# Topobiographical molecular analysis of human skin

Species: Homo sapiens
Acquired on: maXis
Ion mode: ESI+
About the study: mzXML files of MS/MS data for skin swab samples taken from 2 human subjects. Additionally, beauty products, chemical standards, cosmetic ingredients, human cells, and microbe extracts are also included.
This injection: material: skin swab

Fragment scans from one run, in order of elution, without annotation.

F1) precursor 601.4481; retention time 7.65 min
141.1133: 83
144.0785: 75
257.0973: 72
261.1120: 53
263.2286: 75
337.0976: 72
348.7712: 72
349.1909: 87
365.1306: 256
375.2077: 72
381.2162: 90
383.3215: 87
419.2558: 49
435.2518: 75
439.8181: 72
458.1936: 102
480.7955: 79
491.2446: 83
520.1842: 109
524.7950: 83
543.2177: 79
551.2871: 72
560.9124: 72
582.4694: 75
592.9304: 313
593.4222: 53
594.4203: 57
595.4003: 98
598.4403: 53
598.4892: 189
599.4595: 79
601.4398: 999

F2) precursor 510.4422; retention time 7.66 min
117.0952: 52
119.0842: 57
122.1036: 52
133.0861: 220
135.0903: 45
194.1138: 47
212.2471: 50
221.1378: 83
226.9071: 47
258.2014: 45
265.1610: 50
283.1748: 265
297.2131: 52
299.2948: 133
340.2983: 47
344.3268: 52
365.1310: 52
372.2060: 50
413.2669: 45
433.1886: 64
443.7712: 50
449.8032: 59
450.3500: 50
467.7971: 83
485.8058: 76
486.7996: 66
489.3691: 47
489.8090: 50
491.3062: 47
493.4077: 999
494.4165: 324
495.4138: 135
496.4226: 47
502.2068: 47
503.8255: 50
510.4352: 291

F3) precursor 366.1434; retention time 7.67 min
348.2590: 223
358.2997: 244
366.1398: 999

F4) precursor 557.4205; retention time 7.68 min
115.0766: 64
116.0790: 77
124.0800: 87
133.0854: 247
170.1996: 71
175.0924: 74
208.0388: 67
210.1288: 71
217.0908: 64
221.1373: 77
223.0630: 100
225.0554: 71
267.0061: 71
287.1407: 67
355.0728: 100
356.0708: 67
357.0703: 84
371.1042: 353
372.1035: 103
373.0970: 161
419.9097: 67
439.2679: 64
445.1377: 67
541.4028: 71
548.9048: 312
549.4055: 260
549.8965: 135
550.3959: 90
551.3790: 119
551.8808: 67
552.3794: 77
554.4172: 138
554.4518: 67
554.5112: 93
557.4125: 999

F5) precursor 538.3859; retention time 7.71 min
102.0685: 129
133.0863: 207
177.1116: 145
221.1342: 91
252.1703: 124
274.9095: 83
297.1616: 95
309.1941: 182
322.2406: 91
333.1913: 91
335.1975: 104
337.1064: 129
342.7820: 87
407.2425: 91
414.7717: 95
417.2412: 100
428.7639: 91
429.2704: 83
453.1727: 83
465.2723: 83
522.3473: 87
526.2836: 83
526.8873: 493
527.3945: 195
527.8859: 141
529.3604: 141
529.8824: 100
530.3682: 141
533.0250: 112
534.8718: 87
535.3984: 402
535.8991: 323
536.2982: 104
536.3948: 240
538.3798: 999

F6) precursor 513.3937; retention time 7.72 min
117.0919: 62
133.0856: 116
134.0939: 71
254.1410: 65
259.2406: 74
265.1674: 110
298.1700: 86
334.9755: 71
362.1296: 65
373.2883: 74
392.7481: 136
393.7509: 65
395.7299: 68
436.4013: 65
452.3435: 71
463.3273: 65
464.3507: 65
488.2261: 71
493.4063: 68
498.3690: 65
504.8731: 735
505.3746: 566
505.8800: 130
506.3705: 92
507.3494: 163
507.8524: 151
508.3511: 68
508.8628: 62
511.3899: 74
511.4583: 62
513.3881: 999

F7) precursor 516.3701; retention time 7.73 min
102.0645: 102
105.0323: 97
131.0744: 97
133.0857: 253
177.0851: 127
177.1108: 102
195.1206: 97
199.0336: 112
219.0094: 117
232.1328: 107
243.9415: 107
254.1447: 112
267.7279: 102
286.6825: 102
295.6760: 107
313.2788: 171
328.1767: 112
337.0966: 102
384.2382: 141
392.7319: 107
406.2440: 122
439.8262: 107
486.3395: 107
500.5239: 117
504.8735: 843
505.3708: 999
505.8788: 302
506.3774: 102
507.3537: 473
507.7466: 112
507.8389: 200
508.3559: 209
513.3890: 882
513.8880: 901
514.3842: 346
516.3648: 643

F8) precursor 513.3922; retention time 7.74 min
97.0637: 51
111.0767: 71
133.0874: 90
134.0916: 54
161.1188: 54
173.0961: 51
177.0832: 56
177.1101: 61
199.0926: 54
219.1245: 51
221.1361: 68
230.1561: 56
237.0232: 51
243.1535: 61
312.2502: 54
320.6818: 56
342.2817: 61
344.7690: 64
366.2768: 56
384.2381: 54
392.7462: 54
393.2552: 98
408.7847: 54
456.1276: 54
482.8684: 64
491.2754: 54
497.3666: 56
504.8722: 257
505.3748: 479
505.8798: 193
506.3613: 95
507.3503: 281
507.8537: 125
508.3531: 61
511.3527: 54
513.3882: 999

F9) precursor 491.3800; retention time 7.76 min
102.0665: 94
133.0840: 232
177.1133: 159
199.1319: 94
212.9568: 99
220.9363: 94
221.1391: 116
243.1535: 94
247.0755: 90
274.1800: 111
320.1695: 99
337.1057: 116
339.2152: 236
340.2202: 111
366.2769: 154
367.2555: 99
370.7367: 116
371.2424: 120
373.2032: 111
386.7993: 94
388.2748: 94
451.4731: 94
454.2740: 94
473.3698: 103
475.2839: 103
482.8617: 999
483.3589: 913
483.8604: 356
484.3518: 107
484.8541: 124
485.2919: 107
485.3357: 639
485.8351: 292
486.3451: 94
489.3954: 171
489.8576: 103

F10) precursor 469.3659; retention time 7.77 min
124.0800: 88
133.0840: 147
184.8966: 69
208.1391: 72
232.1273: 72
243.1473: 69
277.9043: 72
280.8253: 72
295.6932: 75
311.2428: 69
317.6982: 75
333.0462: 69
333.1986: 69
340.2066: 197
351.2037: 164
351.6995: 72
352.2030: 79
357.3250: 69
414.2820: 75
428.2249: 79
440.9403: 75
452.3265: 69
453.3427: 79
455.9238: 88
460.4049: 88
460.8467: 999
461.3542: 521
461.8476: 187
462.3592: 141
462.8483: 69
463.3242: 613
463.7641: 85
463.8277: 157
464.3412: 102
467.2933: 69
469.3599: 645

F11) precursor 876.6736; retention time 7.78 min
177.1107: 908
221.1402: 636
237.0232: 863
295.2558: 863
312.1168: 999
684.1761: 863
706.3505: 954
791.0626: 908
836.8441: 999
859.6293: 681

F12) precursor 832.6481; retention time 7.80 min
107.9621: 47
111.1187: 37
131.0722: 37
133.0844: 28
161.1138: 38
179.1140: 43
221.1347: 32
269.2690: 40
313.3082: 57
322.1076: 35
327.0074: 33
333.1660: 32
338.1197: 32
367.1373: 33
371.2325: 38
493.3312: 33
529.2817: 32
663.2101: 33
717.5012: 33
815.6169: 102
816.6183: 147
831.0224: 33
832.6362: 999

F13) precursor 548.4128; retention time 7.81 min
97.1010: 111
133.0829: 143
177.1113: 80
179.1275: 100
193.1900: 80
337.1024: 100
395.3588: 76
414.7601: 88
417.2378: 92
461.7289: 80
466.3886: 76
468.4088: 80
482.9869: 88
497.2031: 92
520.3461: 80
523.7349: 80
539.8953: 342
540.3972: 203
540.9078: 167
541.4033: 88
542.3720: 96
542.8846: 151
545.3570: 92
545.4470: 92
548.4059: 999

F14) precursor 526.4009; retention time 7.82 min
133.0868: 124
134.0918: 84
165.1693: 87
185.1321: 77
221.1286: 80
243.1444: 90
283.2670: 67
285.9261: 67
306.8358: 80
320.7427: 63
329.3127: 97
340.2877: 63
379.2859: 80
403.2129: 63
461.3060: 63
463.8203: 70
482.2488: 90
483.3466: 57
505.2864: 80
505.4115: 74
507.4230: 57
508.4184: 100
509.3678: 97
517.8816: 394
518.3884: 197
518.8768: 87
519.3262: 63
519.3732: 57
519.8156: 80
520.8563: 114
521.8392: 74
523.2709: 77
523.3586: 224
524.3576: 187
524.4216: 127
526.3941: 999

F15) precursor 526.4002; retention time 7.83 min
133.0838: 69
177.1126: 72
181.0912: 57
210.1116: 57
216.9357: 69
251.0352: 60
252.1705: 63
279.2086: 57
295.2935: 60
306.2474: 63
376.8011: 83
392.7501: 66
393.2603: 69
395.7184: 77
417.2701: 60
479.3974: 66
480.3904: 69
507.4314: 92
509.3806: 98
517.8835: 591
517.9423: 69
518.3816: 350
518.8909: 106
518.9817: 109
519.3812: 95
519.8788: 63
520.0149: 60
520.3737: 212
520.4729: 60
520.8764: 72
521.3530: 60
523.2495: 92
523.3585: 95
524.3572: 80
524.3955: 149
526.3937: 999

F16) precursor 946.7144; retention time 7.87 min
133.0858: 35
185.1401: 80
273.0701: 48
310.2685: 48
337.1005: 63
340.2911: 48
368.2010: 53
383.3192: 50
451.2831: 53
485.2559: 53
503.8346: 55
601.4113: 48
604.5262: 53
605.5497: 65
606.5256: 38
606.5701: 40
624.5404: 50
706.5462: 48
792.4781: 53
863.6384: 60
929.6732: 80
930.6994: 50
943.9990: 48
944.6894: 60
946.7020: 999

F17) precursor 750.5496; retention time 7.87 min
105.0711: 154
115.1095: 436
137.1083: 134
141.1133: 141
173.1518: 188
175.1258: 154
200.1320: 148
231.1961: 134
233.1701: 127
243.1752: 141
250.1822: 141
255.0262: 141
269.7195: 221
272.6957: 154
275.1867: 127
289.2363: 107
298.7404: 168
299.2423: 127
300.7265: 168
327.7667: 134
330.2404: 134
348.7416: 134
365.1287: 148
399.2500: 168
419.2256: 141
429.4519: 168
463.3551: 161
480.3946: 134
616.7344: 161
743.5897: 127
746.5850: 275
746.8679: 168
747.5994: 268
747.9441: 134
748.1507: 141
750.5441: 999

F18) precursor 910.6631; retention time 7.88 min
217.1289: 53
218.9637: 69
316.0101: 56
445.2888: 53
472.8985: 53
485.2462: 48
559.7218: 53
621.4346: 42
750.5508: 61
783.5874: 50
906.6841: 120
907.6352: 183
907.7155: 66
908.6343: 173
908.7153: 42
910.6512: 999

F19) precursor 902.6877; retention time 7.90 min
95.0848: 54
97.0970: 60
115.1104: 66
117.0915: 114
125.0986: 60
133.0871: 69
159.1037: 57
173.1501: 117
188.1277: 57
231.1947: 135
233.1761: 66
242.9705: 72
256.8358: 57
309.9323: 57
323.1324: 60
357.9009: 66
365.1323: 84
383.3502: 63
401.9239: 60
409.8828: 66
501.2537: 63
602.5302: 54
618.5079: 63
645.7087: 60
705.4941: 39
885.6509: 126
886.6382: 48
887.6713: 69
888.6563: 39
902.6780: 999

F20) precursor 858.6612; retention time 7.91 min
97.1048: 400
125.1319: 323
223.1492: 308
311.1968: 231
327.2042: 200
337.1053: 338
476.3026: 308
578.2974: 292
623.1595: 308
841.5867: 200
841.6273: 999
843.6096: 292
857.0704: 246

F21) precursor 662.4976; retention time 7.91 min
117.0858: 79
145.1199: 140
173.1527: 133
175.1356: 75
185.1346: 108
191.0733: 86
217.1827: 90
231.1958: 183
232.1844: 97
233.1737: 162
269.7188: 237
272.1945: 126
276.8843: 93
284.2707: 83
298.2353: 79
301.9031: 79
307.7346: 108
330.2361: 151
330.7426: 169
337.1050: 115
357.7693: 86
365.1323: 83
365.7822: 90
374.2300: 93
379.2910: 97
417.2778: 83
439.3844: 83
472.8723: 104
544.3905: 93
562.3822: 93
618.3893: 86
642.5034: 129
643.5129: 83
659.1508: 79
659.5327: 248
662.4899: 999

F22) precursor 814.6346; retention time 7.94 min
97.1000: 27
109.1013: 22
117.0943: 33
133.0875: 22
161.1150: 24
177.1120: 66
184.0705: 24
221.1401: 24
227.1916: 24
265.1633: 26
267.9166: 26
293.2060: 28
309.1905: 18
313.2521: 24
330.2400: 28
333.1585: 23
337.1049: 50
339.3347: 18
361.1578: 24
383.3527: 40
397.2460: 28
427.3857: 23
441.2657: 23
514.7231: 24
617.4655: 26
646.6787: 24
797.6064: 88
798.6024: 95
810.5055: 23
814.6240: 999

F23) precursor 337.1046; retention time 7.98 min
235.1294: 32
267.0390: 35
309.8485: 32
335.1273: 45
335.1672: 29
335.2524: 35
337.1046: 999

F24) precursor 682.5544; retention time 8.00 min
111.1180: 73
121.0996: 56
133.0853: 59
177.1095: 190
247.1507: 70
249.1645: 64
252.2672: 56
264.2686: 56
265.1677: 109
273.1228: 67
276.2862: 53
282.2855: 62
295.2936: 53
309.1875: 56
315.8549: 73
336.7613: 53
337.1103: 213
338.1046: 109
365.1360: 266
366.1411: 196
383.3522: 45
415.2575: 59
533.4481: 59
621.4045: 67
632.4058: 53
648.6227: 101
664.7936: 67
665.5199: 215
666.5201: 115
666.5788: 59
666.6463: 50
667.5168: 84
680.4738: 64
680.5245: 64
682.5515: 999

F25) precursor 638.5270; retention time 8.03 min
97.1068: 36
107.9653: 25
109.0981: 45
112.1248: 38
131.0676: 41
133.0887: 97
141.9127: 38
167.1733: 46
177.1158: 41
221.1361: 30
243.1721: 39
265.1636: 32
283.2660: 34
309.1896: 54
327.1979: 39
337.1098: 23
339.3214: 34
339.3528: 41
371.2212: 88
383.3425: 88
420.2724: 34
467.9136: 39
471.8829: 36
519.9148: 36
533.4476: 38
552.4407: 34
559.4097: 41
573.2836: 54
585.2628: 29
601.4014: 34
621.4968: 359
622.4999: 86
623.4954: 48
625.5007: 30
638.5225: 999

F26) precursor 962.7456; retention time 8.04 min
109.1055: 54
110.0983: 57
117.0901: 62
121.1017: 67
158.1697: 51
173.1514: 108
231.1942: 80
233.1761: 88
247.2380: 95
265.2527: 103
291.2180: 51
323.2570: 44
339.2947: 85
340.3020: 49
347.2758: 41
349.2618: 33
364.9311: 49
414.1890: 49
573.3061: 46
603.5261: 44
604.5469: 126
605.5456: 64
615.4512: 49
616.8430: 57
640.5509: 51
659.5111: 57
661.5320: 167
662.5470: 54
663.5367: 36
812.6074: 49
947.7123: 88
959.5659: 49
959.8019: 190
960.7825: 72
962.7330: 999

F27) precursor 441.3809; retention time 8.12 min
129.9887: 487
133.1020: 999
135.0003: 487
137.1292: 487
149.0984: 365
159.1138: 999
163.0755: 512
214.9926: 682
223.1493: 512
263.1931: 512
283.2493: 463
303.1724: 536
396.2761: 463

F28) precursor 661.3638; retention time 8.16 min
115.1105: 97
142.9369: 46
151.0383: 69
157.1213: 60
173.1518: 168
175.1314: 52
185.1347: 72
214.1571: 69
231.1970: 80
232.2086: 52
233.1769: 80
239.0849: 50
243.1825: 75
249.2063: 56
259.1831: 43
261.7114: 41
269.7150: 62
272.1968: 52
273.1844: 41
289.2363: 65
299.2422: 60
301.2148: 68
308.2410: 50
311.2229: 71
330.2389: 63
337.1035: 145
347.2833: 47
359.2647: 41
369.2659: 46
541.4072: 164
542.4064: 161
557.4016: 59
582.4867: 55
598.4764: 44
659.4732: 60
661.3554: 999

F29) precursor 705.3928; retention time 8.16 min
107.0859: 159
119.0148: 242
125.1253: 144
141.1109: 159
239.0827: 341
265.1076: 250
283.1118: 106
294.1908: 189
307.8601: 166
310.1388: 159
316.1690: 151
365.1367: 946
366.1396: 121
367.1363: 129
371.2323: 159
375.1952: 98
421.8511: 257
553.8105: 144
585.4329: 999
586.4275: 401
586.5742: 151
587.4412: 144
601.4272: 136
603.4329: 166
606.4607: 106
626.5038: 98
702.6263: 280
703.1782: 174
703.5038: 189

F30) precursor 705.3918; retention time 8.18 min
129.0678: 34
142.9416: 40
168.0768: 38
177.1103: 34
183.1066: 34
213.1483: 40
221.1423: 42
239.0858: 76
243.1194: 74
264.1777: 36
265.1046: 69
283.1191: 36
288.1522: 54
292.1993: 40
309.1243: 36
336.0062: 34
365.1369: 184
366.1392: 38
367.6936: 34
410.9341: 36
449.3174: 40
495.1283: 34
496.8922: 34
534.7892: 36
541.4116: 92
585.4365: 356
586.4445: 141
601.4120: 36
603.4703: 65
625.3702: 40
625.4304: 36
625.4916: 49
664.3522: 36
695.0041: 34
702.6881: 36
705.3832: 999

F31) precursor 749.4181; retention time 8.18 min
115.1085: 70
133.1009: 70
148.9613: 81
173.1523: 113
177.1054: 70
214.1538: 77
221.0691: 74
233.1775: 77
270.7194: 74
281.0918: 70
298.7419: 137
309.1348: 74
310.2824: 70
327.7556: 84
328.2662: 74
329.1789: 77
348.2850: 77
350.2580: 77
356.7847: 102
369.2545: 141
446.3213: 84
463.3831: 81
464.8522: 70
515.8337: 74
518.2976: 84
629.4607: 433
629.5535: 144
630.4594: 225
644.4868: 74
648.4748: 130
649.4945: 113
743.0745: 88
743.5756: 137
746.5145: 74
746.6285: 77
749.4100: 999

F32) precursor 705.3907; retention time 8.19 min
142.9423: 20
195.0613: 28
197.0834: 22
199.9743: 20
238.1785: 17
239.0811: 17
240.0908: 17
243.1172: 17
265.0995: 39
270.2746: 20
271.1579: 20
287.1421: 37
289.2399: 18
310.2858: 22
340.7165: 21
365.1347: 163
366.1404: 65
401.3700: 19
443.2519: 17
540.2789: 17
553.9462: 18
585.4352: 196
586.4290: 101
587.4423: 24
600.6407: 18
602.4303: 26
604.4435: 48
605.4480: 39
625.4291: 40
625.4881: 30
627.5167: 28
632.5000: 17
700.8340: 21
702.6259: 24
703.6334: 34
705.3807: 999

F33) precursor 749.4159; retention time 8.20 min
115.1114: 55
116.1154: 37
117.0889: 31
142.9376: 36
151.0236: 31
173.1490: 62
185.1318: 40
195.0610: 36
215.0916: 34
215.1353: 43
231.1925: 67
233.1748: 33
234.1790: 73
239.0878: 59
243.1751: 37
269.7127: 37
270.2321: 34
271.1513: 31
271.2397: 31
283.1120: 83
287.1473: 41
289.2389: 41
298.7402: 65
327.1187: 31
327.7664: 37
336.7719: 37
337.1104: 33
349.2874: 30
361.2637: 56
629.4622: 531
630.4588: 126
648.4528: 55
649.4901: 59
662.3550: 33
743.5513: 56
749.4059: 999

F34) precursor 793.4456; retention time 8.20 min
115.0722: 56
116.0811: 54
130.1587: 56
157.1187: 54
204.0178: 49
233.1760: 54
240.1277: 56
267.1752: 66
285.2100: 63
302.2072: 56
304.8917: 52
319.7496: 68
321.2588: 49
337.1076: 49
379.9594: 63
413.3112: 49
444.8229: 54
456.3440: 52
483.7774: 52
543.3889: 56
555.3040: 56
585.3132: 49
585.4315: 49
658.9414: 52
667.8002: 61
673.4923: 192
674.4918: 124
691.4773: 77
692.4936: 98
693.5088: 122
694.4746: 80
705.3883: 52
706.3892: 59
790.6119: 52
791.8677: 56
793.4380: 999

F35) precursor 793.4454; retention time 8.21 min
125.0541: 25
157.1239: 25
175.1321: 57
176.1304: 28
204.1542: 27
207.0219: 33
221.1342: 29
239.0927: 44
242.0417: 28
243.1162: 33
273.1839: 33
282.9782: 29
291.2111: 33
309.1239: 27
316.2432: 37
319.0496: 29
322.2894: 25
349.2762: 31
365.1301: 31
365.7746: 32
374.9572: 32
386.7873: 65
394.7931: 27
490.1962: 28
670.5498: 32
673.4858: 275
674.4896: 109
675.4990: 47
691.5016: 57
692.4876: 114
693.4977: 48
705.3878: 69
786.9185: 32
790.8051: 31
791.6271: 27
793.4340: 999

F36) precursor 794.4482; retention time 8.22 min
117.0922: 81
157.1212: 146
165.0924: 90
175.1344: 184
184.0702: 99
204.1570: 94
215.1628: 86
224.1661: 107
225.1584: 81
233.1717: 137
245.1696: 94
265.1739: 120
287.1523: 112
308.2474: 99
317.9001: 116
328.7533: 86
342.9072: 90
351.2520: 94
449.3349: 86
465.3383: 99
543.3794: 90
563.3673: 90
577.4371: 86
578.9238: 94
670.5447: 86
673.4851: 999
674.4843: 305
675.4939: 137
691.5175: 90
692.5219: 129
693.5037: 137
713.5458: 150
757.0241: 90
791.2356: 94
792.6287: 184
794.4414: 969

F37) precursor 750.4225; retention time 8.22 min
115.1142: 95
142.9422: 107
145.1136: 57
151.0316: 74
173.1557: 104
175.1291: 59
231.1982: 128
233.1711: 52
234.1820: 52
239.0858: 119
243.1232: 69
247.0722: 52
258.0161: 52
269.7162: 95
287.1439: 83
289.2399: 85
298.7380: 90
299.2429: 76
309.1941: 52
327.7607: 52
353.1549: 59
373.9685: 71
388.7801: 66
411.2927: 55
444.3508: 57
522.1746: 59
540.2744: 52
629.4581: 392
630.4653: 218
631.4721: 66
639.0470: 55
650.4705: 57
669.5090: 55
670.5309: 97
670.5466: 138
750.4147: 999

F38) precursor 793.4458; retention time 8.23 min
99.0824: 27
125.9339: 25
173.1118: 34
175.1319: 39
219.1277: 30
277.1823: 29
287.1526: 32
293.1960: 30
309.1279: 45
325.2087: 32
331.1876: 35
342.9074: 31
353.2187: 27
376.2637: 34
405.3072: 29
434.7958: 26
442.3820: 26
465.3498: 34
491.3549: 35
503.4018: 27
603.5341: 29
617.4654: 42
618.9731: 26
629.4529: 27
664.4294: 29
673.4882: 251
674.4868: 200
689.4636: 27
692.4882: 41
693.4901: 78
694.5109: 31
706.4004: 30
708.4077: 29
713.5511: 49
743.0477: 26
793.4362: 999

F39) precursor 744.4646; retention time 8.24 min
109.0660: 88
173.1595: 100
175.1327: 80
227.1289: 88
227.1978: 80
249.2240: 92
265.0988: 64
289.2347: 68
301.2197: 76
313.2735: 80
331.1768: 76
449.3508: 76
469.2263: 84
540.7831: 100
599.3311: 76
629.4641: 211
643.5157: 103
647.4711: 999
648.4721: 438
649.4760: 127
699.2616: 76
699.4036: 80
728.5650: 64

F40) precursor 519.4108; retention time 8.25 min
101.0944: 83
115.1129: 135
117.0902: 310
135.0994: 80
145.0706: 86
149.0608: 83
173.1538: 336
185.1374: 147
231.1928: 112
232.1784: 83
233.1714: 102
271.2169: 96
272.2010: 86
278.7335: 77
289.2422: 115
291.2350: 77
299.2397: 86
307.7521: 77
309.2921: 86
327.7467: 83
330.2285: 90
348.2758: 80
356.7885: 173
487.3143: 106
502.8704: 77
510.8911: 999
511.3922: 772
511.8965: 397
513.3705: 403
513.8721: 138
517.2797: 83
519.4055: 935
